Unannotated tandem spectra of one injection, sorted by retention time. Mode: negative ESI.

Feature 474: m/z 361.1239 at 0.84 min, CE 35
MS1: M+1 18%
(301.5849, 5)
(247.5904, 7)
(223.5549, 6)
(178.2531, 6)
(173.4122, 14)
(173.4032, 39)
(134.3864, 5)
(123.3450, 5)
(85.8112, 5)
(78.4928, 5)
(76.6275, 6)
(74.6573, 5)
(62.7649, 5)
(61.9878, 100)

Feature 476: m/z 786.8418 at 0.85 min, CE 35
(779.8987, 75)
(493.0370, 87)
(355.1570, 80)
(330.2777, 63)
(320.2864, 72)
(310.8675, 81)
(203.1845, 69)
(174.9556, 100)
(173.1286, 77)
(149.1407, 62)
(132.9564, 48)
(127.0000, 51)
(111.9051, 44)
(108.0331, 46)
(106.9248, 37)
(96.1001, 38)

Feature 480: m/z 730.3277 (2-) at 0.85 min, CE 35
(1026.6869, 10)
(684.4296, 16)
(594.3795, 12)
(552.3345, 18)
(521.0617, 8)
(462.2844, 12)
(358.7290, 8)
(290.6497, 8)
(198.0932, 7)
(187.3220, 7)
(175.7728, 8)
(173.4068, 100)
(158.9746, 11)
(157.1024, 6)
(128.4316, 5)

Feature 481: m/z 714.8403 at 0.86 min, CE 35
(577.4182, 97)
(432.7450, 88)
(316.3514, 87)
(286.7089, 87)
(261.1665, 79)
(250.0096, 80)
(215.0843, 84)
(196.8184, 100)
(183.8244, 79)
(95.0990, 87)

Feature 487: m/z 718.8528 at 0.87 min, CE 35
(516.1893, 56)
(505.5662, 59)
(464.0180, 54)
(449.6685, 64)
(446.8470, 61)
(357.2406, 55)
(342.9057, 54)
(294.0344, 69)
(174.9560, 100)
(142.1631, 61)
(134.1148, 50)
(127.8543, 56)

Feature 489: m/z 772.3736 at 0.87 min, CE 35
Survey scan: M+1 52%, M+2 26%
(462.2870, 63)
(456.7564, 40)
(340.3067, 40)
(158.9747, 100)
(128.0408, 31)
(115.9200, 27)
(100.9330, 86)

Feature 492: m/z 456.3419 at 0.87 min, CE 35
(436.4506, 23)
(410.2462, 46)
(392.2345, 100)
(298.1309, 22)
(219.9465, 23)
(204.0624, 24)
(151.8144, 21)
(126.0076, 21)
(97.9997, 21)
(75.1026, 22)

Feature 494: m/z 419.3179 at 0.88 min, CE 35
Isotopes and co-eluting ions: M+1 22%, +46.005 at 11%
(369.2696, 31)
(367.1516, 24)
(357.2829, 45)
(327.3262, 29)
(148.9559, 43)
(122.8405, 34)
(89.0238, 100)

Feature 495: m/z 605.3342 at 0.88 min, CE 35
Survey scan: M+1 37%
(396.3281, 18)
(231.9289, 15)
(173.1201, 16)
(158.9745, 69)
(118.8721, 13)
(115.9202, 31)
(100.9330, 100)
(93.0063, 13)
(89.1069, 13)

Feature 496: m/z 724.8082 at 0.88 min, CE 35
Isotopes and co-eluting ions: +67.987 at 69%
(670.2366, 41)
(472.3730, 45)
(366.2041, 37)
(316.8883, 52)
(248.9000, 100)
(241.0990, 37)
(137.0849, 43)
(123.1672, 43)
(116.9547, 35)
(112.9857, 48)
(111.1455, 37)
(93.8652, 40)

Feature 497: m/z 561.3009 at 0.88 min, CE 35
(554.3248, 47)
(494.1508, 63)
(461.9114, 49)
(429.3406, 47)
(326.3455, 47)
(138.9408, 50)
(112.9851, 100)

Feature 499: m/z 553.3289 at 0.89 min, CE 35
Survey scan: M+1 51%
(492.1063, 26)
(433.9476, 22)
(402.0915, 28)
(386.3912, 23)
(357.2704, 28)
(289.9742, 26)
(277.2359, 25)
(276.7557, 24)
(253.2865, 28)
(158.9745, 100)
(115.9203, 44)
(108.8647, 24)
(100.9330, 64)

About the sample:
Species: Homo sapiens
Mass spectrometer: Obitrap ID-X Tribrid
Sample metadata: material: tibial bone; method: HILIC, negative ESI, metabolomics; decomposition stage: Skeletonised; clinical group: deceased body donor; time: 834 days post-mortem
Data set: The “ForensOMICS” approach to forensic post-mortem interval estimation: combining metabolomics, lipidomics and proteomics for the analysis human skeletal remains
